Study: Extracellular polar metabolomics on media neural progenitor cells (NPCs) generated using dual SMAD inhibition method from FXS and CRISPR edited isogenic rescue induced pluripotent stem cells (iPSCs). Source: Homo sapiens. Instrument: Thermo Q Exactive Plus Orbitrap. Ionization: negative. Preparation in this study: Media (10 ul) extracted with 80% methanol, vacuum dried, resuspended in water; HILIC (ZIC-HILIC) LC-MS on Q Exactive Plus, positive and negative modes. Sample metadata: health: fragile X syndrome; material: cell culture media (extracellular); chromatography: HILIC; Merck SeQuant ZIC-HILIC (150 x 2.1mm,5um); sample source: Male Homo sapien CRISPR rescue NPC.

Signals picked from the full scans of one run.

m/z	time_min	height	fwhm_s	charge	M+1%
119.047	7.83	9.4e4	10	-	-
383.078	7.83	9.3e4	13	-	-
227.992	7.83	8.5e4	11	-	-
131.090	7.83	7.7e4	7	-	-
295.014	7.83	5.5e4	13	-	-
306.100	7.83	8.9e4	10	-	-
262.093	7.83	7.9e4	16	-	-
340.070	7.83	7.0e4	11	-	-
331.114	7.85	7.0e5	9	1	13
141.018	7.85	4.6e5	14	-	-
154.054	7.85	3.3e5	7	-	-
135.011	7.85	2.0e5	28	-	-
353.089	7.85	1.6e5	10	1	16
154.050	7.85	1.0e5	10	-	-
373.129	7.85	7.8e4	9	-	-
366.049	7.85	7.5e4	6	-	-
258.047	7.85	6.7e4	10	-	-
300.130	7.85	6.6e4	10	-	-
350.010	7.85	6.0e4	11	-	-
252.030	7.85	5.6e4	13	-	-
376.082	7.85	1.5e5	11	-	-
82.040	7.87	5.8e5	11	-	-
110.035	7.87	5.6e5	10	-	-
172.062	7.87	5.5e5	6	-	-
189.077	7.87	4.4e5	11	-	-
202.073	7.87	4.3e5	11	-	-
144.056	7.87	4.1e5	11	-	-
190.072	7.87	4.0e5	6	-	-
177.077	7.87	3.7e5	11	-	-
154.055	7.87	3.7e5	10	-	-
154.067	7.87	3.7e5	13	-	-
108.055	7.87	3.4e5	11	-	-
160.061	7.87	3.2e5	17	-	-
150.030	7.87	2.9e5	6	-	-
158.046	7.87	2.8e5	20	-	-
72.008	7.87	2.7e5	16	-	-
166.061	7.87	2.7e5	9	-	-
201.077	7.87	2.6e5	6	-	-
225.089	7.87	2.4e5	5	-	-
183.067	7.87	2.4e5	4	-	-
134.071	7.87	2.3e5	23	-	-
196.062	7.87	2.2e5	4	-	-
153.030	7.87	2.1e5	14	-	-
135.030	7.87	2.1e5	13	-	-
135.055	7.87	2.1e5	20	-	-
132.019	7.87	2.1e5	6	-	-
164.082	7.87	2.0e5	14	-	-
203.057	7.87	1.9e5	6	-	-
205.072	7.87	1.8e5	6	-	-
243.100	7.87	1.7e5	5	-	-
226.072	7.87	1.6e5	5	-	-
178.061	7.87	1.5e5	11	-	-
223.073	7.87	1.5e5	3	-	-
158.035	7.87	1.5e5	4	-	-
230.104	7.87	1.4e5	6	-	-
180.077	7.87	1.3e5	9	-	-
170.046	7.87	1.3e5	6	-	-
150.041	7.87	1.2e5	6	-	-
224.094	7.87	1.1e5	4	-	-
246.100	7.87	8.9e4	9	-	-
259.094	7.87	8.4e4	4	-	-
252.100	7.87	8.3e4	7	-	-
269.116	7.87	8.1e4	6	-	-
406.005	7.87	7.5e4	13	-	-
258.100	7.87	7.4e4	4	-	-
242.068	7.87	7.0e4	6	-	-
227.068	7.87	6.8e4	6	-	-
245.079	7.87	6.5e4	4	-	-
234.099	7.87	6.0e4	7	-	-
271.095	7.87	5.9e4	4	-	-
336.131	7.87	5.7e4	11	-	-
253.121	7.87	5.7e4	4	-	-
294.111	7.87	5.6e4	6	-	-
256.084	7.87	5.5e4	6	-	-
110.071	7.90	7.1e5	14	-	-
155.058	7.90	6.2e5	14	-	-
176.043	7.90	4.8e5	13	-	-
196.072	7.90	4.5e5	16	-	-
365.052	7.90	1.0e5	11	-	-
166.050	7.90	9.6e4	37	-	-
157.086	7.90	8.4e4	9	-	-
96.044	7.90	8.0e4	14	-	-
248.065	7.90	6.3e4	13	-	-
365.150	7.90	5.6e4	13	-	-
316.115	7.90	1.3e5	16	1	16
328.028	7.92	1.7e5	10	-	-
394.092	7.92	1.4e5	11	1	30
238.127	7.92	1.4e5	26	-	-
412.103	7.92	1.3e5	11	-	-
94.991	7.92	1.2e5	16	-	-
171.102	7.92	1.2e5	30	-	-
292.016	7.92	1.1e5	13	-	-
372.151	7.92	8.7e4	13	-	-
131.090	7.92	8.1e4	9	-	-
99.007	7.94	4.0e5	41	-	-
173.957	7.94	2.2e5	20	-	-
139.983	7.94	1.1e5	6	-	-
103.002	7.94	1.0e5	10	-	-
226.083	7.94	9.3e4	14	-	-
262.083	7.94	9.0e4	19	-	-
122.071	7.94	8.9e4	7	-	-
313.165	7.94	6.6e4	16	-	-
186.078	7.97	7.1e5	11	-	-
105.045	7.97	7.1e5	11	-	-
150.066	7.97	6.0e5	11	-	-
108.019	7.97	5.3e5	10	-	-
162.066	7.97	5.0e5	10	-	-
187.062	7.97	4.0e5	11	-	-
216.088	7.97	3.9e5	11	-	-
217.082	7.97	3.7e5	14	-	-
133.040	7.97	3.6e5	10	-	-
160.051	7.97	3.6e5	6	-	-
146.035	7.97	3.5e5	10	-	-
173.046	7.97	3.5e5	7	-	-
146.071	7.97	3.4e5	10	-	-
116.024	7.97	3.2e5	4	-	-
210.078	7.97	3.0e5	11	-	-
184.062	7.97	2.7e5	24	-	-
213.089	7.97	2.7e5	7	-	-
164.046	7.97	2.6e5	11	-	-
188.057	7.97	2.5e5	10	-	-
152.046	7.97	2.4e5	10	-	-
156.056	7.97	2.3e5	4	-	-
200.093	7.97	2.3e5	11	-	-
119.060	7.97	2.3e5	4	-	-
123.019	7.97	2.2e5	10	-	-
212.094	7.97	2.0e5	10	-	-
161.082	7.97	2.0e5	10	-	-
139.050	7.97	1.9e5	18	-	-
204.088	7.97	1.8e5	11	-	-
191.056	7.97	1.8e5	11	-	-
165.018	7.97	1.8e5	21	-	-
114.018	7.97	1.7e5	7	-	-
162.077	7.97	1.5e5	11	-	-
166.017	7.97	1.5e5	10	-	-
188.093	7.97	1.4e5	7	-	-
165.077	7.97	1.3e5	4	-	-
137.023	7.97	1.3e5	98	-	-
269.115	7.97	1.3e5	6	-	-
182.056	7.97	1.2e5	11	-	-
244.083	7.97	1.2e5	17	-	-
438.985	7.97	1.2e5	18	-	-
180.041	7.97	1.1e5	11	-	-
115.028	7.97	1.0e5	13	-	-
283.069	7.97	9.9e4	13	-	-
223.073	7.97	9.9e4	11	-	-
227.104	7.97	9.7e4	6	-	-
199.061	7.97	9.3e4	10	-	-
360.123	7.97	9.1e4	7	-	-
358.957	7.97	9.0e4	14	-	-
238.083	7.97	8.2e4	14	-	-
266.116	7.97	8.0e4	6	-	-
257.115	7.97	8.0e4	9	-	-
231.088	7.97	7.8e4	4	-	-
226.109	7.97	7.8e4	4	-	-
221.067	7.97	7.8e4	6	-	-
241.072	7.97	7.4e4	6	-	-
317.000	7.97	7.3e4	13	-	-
220.083	7.97	7.1e4	4	-	-
141.003	7.97	6.9e4	6	-	-
234.099	7.97	6.5e4	4	-	-
283.095	7.97	6.3e4	4	-	-
294.111	7.97	6.2e4	7	-	-
222.078	7.97	6.0e4	7	-	-
256.084	7.97	6.0e4	6	-	-
253.120	7.97	5.9e4	6	-	-
296.127	7.97	5.8e4	6	-	-
249.089	7.97	5.5e4	7	-	-
326.188	7.97	1.7e5	24	-	-
463.094	7.97	1.4e5	14	-	-
240.089	7.97	1.1e5	6	-	-
268.095	7.97	6.3e4	11	-	-
473.240	7.97	5.8e4	20	-	-
169.097	7.99	5.7e5	16	-	-
148.990	7.99	4.9e5	20	-	-
293.176	7.99	3.5e5	21	1	24
130.050	7.99	2.9e5	24	-	-
298.990	7.99	2.5e5	11	-	-
120.995	7.99	2.4e5	26	-	-
139.006	7.99	2.2e5	27	-	-
417.188	7.99	2.0e5	20	-	-
94.983	7.99	1.9e5	10	-	-
174.954	7.99	1.4e5	13	-	-
146.024	7.99	1.4e5	9	-	-
177.040	7.99	1.3e5	27	-	-
280.979	7.99	1.3e5	11	-	-
462.129	7.99	1.1e5	16	-	-
232.083	7.99	1.1e5	10	-	-
310.114	7.99	9.7e4	9	-	-
238.108	7.99	8.7e4	26	-	-
138.019	7.99	8.7e4	9	-	-
238.075	7.99	8.5e4	13	-	-
280.095	7.99	8.5e4	13	-	-
267.100	7.99	6.8e4	10	-	-
231.099	7.99	6.5e4	4	-	-
277.184	7.99	6.0e4	23	-	-
250.084	7.99	6.0e4	4	-	-
106.980	8.01	5.9e5	26	-	-
383.065	8.01	4.9e5	11	-	-
546.173	8.01	4.7e5	14	-	-
417.155	8.01	3.2e5	14	1	25
180.033	8.01	2.1e5	9	-	-
220.101	8.01	2.0e5	13	1	10
349.162	8.01	1.9e5	13	1	11
307.085	8.01	1.3e5	10	-	-
170.081	8.01	1.0e5	7	-	-
235.075	8.01	8.8e4	6	-	-
251.071	8.01	7.7e4	13	-	-
232.028	8.01	7.7e4	30	-	-
479.053	8.01	7.3e4	9	-	-
419.086	8.01	6.2e4	9	-	-
284.061	8.01	5.4e4	13	-	-
250.093	8.01	5.4e4	7	-	-
523.060	8.02	7.4e4	14	-	-
72.992	8.04	6.3e5	21	-	-
118.979	8.04	5.1e5	24	-	-
149.045	8.04	5.0e5	26	-	-
89.042	8.04	4.0e5	11	-	-
339.200	8.04	3.9e5	18	1	19
339.087	8.04	3.1e5	10	1	10
221.012	8.04	3.1e5	26	-	-
322.114	8.04	2.8e5	8	1	13
265.148	8.04	2.6e5	24	-	-
268.104	8.04	2.6e5	10	-	-
282.034	8.04	2.4e5	14	1	6
116.927	8.04	2.1e5	24	-	-
269.088	8.04	1.5e5	11	-	-
89.036	8.04	1.4e5	33	-	-
563.129	8.04	1.3e5	14	1	28
178.072	8.04	1.2e5	7	-	-
140.034	8.04	1.2e5	13	-	-
81.033	8.04	1.0e5	7	-	-
139.039	8.04	1.0e5	31	-	-
185.111	8.04	8.4e4	8	-	-
257.033	8.04	6.7e4	13	-	-
327.180	8.04	6.5e4	14	-	-
491.232	8.04	6.1e4	7	-	-
243.087	8.04	6.1e4	4	-	-
267.072	8.04	5.9e4	13	-	-
490.978	8.04	1.5e5	10	1	19
427.072	8.04	9.4e4	11	-	-
384.069	8.04	9.0e4	26	-	-
78.965	8.06	4.5e5	43	-	-
141.018	8.06	4.1e5	11	-	-
297.153	8.06	3.9e5	23	1	27
72.016	8.06	3.0e5	16	-	-
176.056	8.06	2.2e5	24	-	-
124.050	8.06	2.0e5	6	-	-
225.061	8.06	1.9e5	17	-	-
242.052	8.06	1.6e5	23	-	-
137.940	8.06	1.4e5	13	-	-
171.005	8.06	1.2e5	10	-	-
248.080	8.06	1.1e5	14	-	-
258.099	8.06	6.7e4	4	-	-
445.083	8.07	6.7e5	13	1	18
367.125	8.07	1.4e5	14	-	-
335.095	8.07	1.2e5	7	-	-
243.030	8.07	5.4e4	10	-	-
145.004	8.09	3.9e5	4	-	-
360.011	8.09	3.0e5	14	-	-
312.172	8.09	1.9e5	22	-	-
79.956	8.09	1.8e5	10	-	-
444.087	8.09	1.7e5	14	-	-
200.038	8.09	1.4e5	8	-	-
339.033	8.09	1.2e5	10	-	-
278.981	8.09	1.1e5	21	-	-
265.020	8.09	7.2e4	17	-	-
227.093	8.09	7.0e4	4	-	-
308.126	8.09	6.1e4	4	-	-
280.077	8.09	6.0e4	4	-	-
145.048	8.11	3.5e5	6	-	-
112.050	8.11	1.7e5	20	-	-
86.031	8.11	1.6e5	30	-	-
385.115	8.11	1.2e5	12	-	-
239.064	8.11	1.2e5	12	-	-
281.027	8.11	1.1e5	10	-	-
117.054	8.11	9.0e4	6	-	-
238.089	8.11	7.8e4	10	-	-
376.967	8.11	7.1e4	17	-	-
463.069	8.11	6.6e4	10	-	-
555.155	8.11	1.2e5	11	-	-
535.157	8.11	5.6e4	13	-	-
481.164	8.13	4.5e5	17	1	19
475.147	8.13	3.3e5	14	-	-
144.029	8.13	2.3e5	20	-	-
180.087	8.13	1.5e5	6	-	-
97.180	8.13	1.1e5	28	-	-
286.060	8.13	1.1e5	13	-	-
263.125	8.13	1.1e5	13	-	-
346.056	8.13	9.7e4	14	-	-
344.048	8.13	8.3e4	13	-	-
457.168	8.13	7.4e4	11	-	-
329.124	8.13	7.1e4	31	-	-
384.119	8.13	5.6e4	10	-	-
494.168	8.14	1.1e5	11	-	-
554.158	8.14	6.9e4	11	-	-
145.078	8.16	5.3e5	6	-	-
200.056	8.16	5.0e5	28	-	-
383.100	8.16	2.7e5	10	1	11
151.050	8.16	2.6e5	27	-	-
132.037	8.16	2.0e5	33	-	-
127.039	8.16	1.3e5	41	-	-
363.003	8.16	9.5e4	21	-	-
148.068	8.16	9.1e4	7	-	-
382.048	8.16	8.8e4	11	-	-
495.164	8.16	4.2e5	10	1	25
333.111	8.16	3.4e5	10	1	20
170.045	8.18	6.5e5	20	-	-
74.023	8.18	4.1e5	6	-	-
99.055	8.18	2.8e5	16	-	-
308.099	8.18	2.3e5	18	1	11
109.028	8.18	1.2e5	17	-	-
72.044	8.18	1.1e5	6	-	-
476.151	8.18	8.8e4	12	-	-
332.115	8.18	8.7e4	10	-	-
456.984	8.18	8.6e4	18	-	-
292.094	8.18	6.9e4	10	-	-
314.103	8.18	5.4e4	6	-	-
649.214	8.18	1.2e5	17	1	28
493.120	8.18	7.9e4	13	1	31
382.104	8.18	6.9e4	10	-	-
84.044	8.20	6.3e5	14	-	-
80.964	8.20	6.1e5	28	-	-
77.968	8.20	5.3e5	47	-	-
100.039	8.20	4.2e5	17	-	-
459.170	8.20	3.6e5	14	1	33
126.018	8.20	3.1e5	20	-	-
291.131	8.20	2.9e5	8	-	-
97.039	8.20	2.6e5	21	-	-
356.150	8.20	2.2e5	16	-	-
292.059	8.20	2.2e5	12	-	-
79.956	8.20	2.0e5	17	-	-
126.055	8.20	2.0e5	38	-	-
315.101	8.20	1.6e5	10	1	14
214.073	8.20	1.2e5	7	-	-
293.099	8.20	1.2e5	20	-	-
224.067	8.20	1.0e5	11	-	-
432.130	8.20	7.6e4	8	-	-
643.198	8.21	1.5e5	17	1	30
289.104	8.21	1.0e5	11	-	-
458.126	8.21	6.7e4	8	-	-
86.023	8.23	3.4e5	21	-	-
91.029	8.23	3.3e5	6	-	-
540.054	8.23	2.0e5	13	-	-
201.019	8.23	1.7e5	16	-	-
627.221	8.23	1.5e5	16	1	43
271.094	8.23	1.4e5	12	-	-
119.024	8.23	1.3e5	7	-	-
183.040	8.23	1.1e5	14	-	-
142.038	8.23	9.9e4	17	-	-
273.081	8.23	5.7e4	18	-	-
228.099	8.23	9.8e4	10	-	-
329.078	8.23	8.8e4	24	-	-
114.018	8.25	6.8e5	7	-	-
145.004	8.25	5.9e5	11	-	-
108.044	8.25	2.2e5	63	-	-
127.045	8.25	1.7e5	7	-	-
145.086	8.25	1.7e5	8	-	-
229.083	8.25	1.6e5	14	-	-
211.072	8.25	1.5e5	18	-	-
150.055	8.25	1.0e5	10	-	-
74.992	8.25	9.0e4	10	-	-
329.087	8.25	1.0e5	14	-	-
468.119	8.25	6.0e4	11	-	-
98.023	8.27	5.7e5	51	-	-
145.116	8.27	4.8e5	10	-	-
145.079	8.27	4.3e5	6	-	-
107.024	8.27	3.3e5	18	-	-
230.067	8.27	2.1e5	16	-	-
662.102	8.27	1.5e5	12	-	-
103.998	8.27	1.5e5	34	-	-
139.050	8.27	1.4e5	20	-	-
169.061	8.27	1.4e5	11	-	-
108.055	8.27	1.3e5	16	-	-
607.228	8.27	8.4e4	10	-	-
220.101	8.27	5.7e4	8	-	-
487.207	8.28	1.1e5	11	-	-
236.104	8.28	9.9e4	39	1	18
120.065	8.30	4.2e5	83	-	-
145.074	8.30	3.6e5	7	-	-
266.088	8.30	2.6e5	17	1	15
247.039	8.30	2.1e5	14	1	8
529.158	8.30	1.7e5	10	1	23
110.043	8.30	1.5e5	20	-	-
171.077	8.30	1.0e5	21	-	-
186.040	8.30	9.1e4	7	-	-
180.066	8.30	8.1e4	19	-	-
111.044	8.30	6.7e4	7	-	-
254.115	8.30	6.3e4	13	-	-
272.078	8.32	3.6e5	24	-	-
173.056	8.32	1.9e5	21	-	-
253.083	8.32	1.8e5	25	-	-
134.017	8.32	1.2e5	9	-	-
258.062	8.32	1.0e5	9	-	-
580.211	8.32	7.8e4	18	-	-
117.054	8.32	7.8e4	75	-	-
327.141	8.32	7.0e4	9	-	-
238.072	8.33	2.3e5	18	1	8
93.033	8.34	5.9e5	77	-	-
99.044	8.34	3.0e5	35	-	-
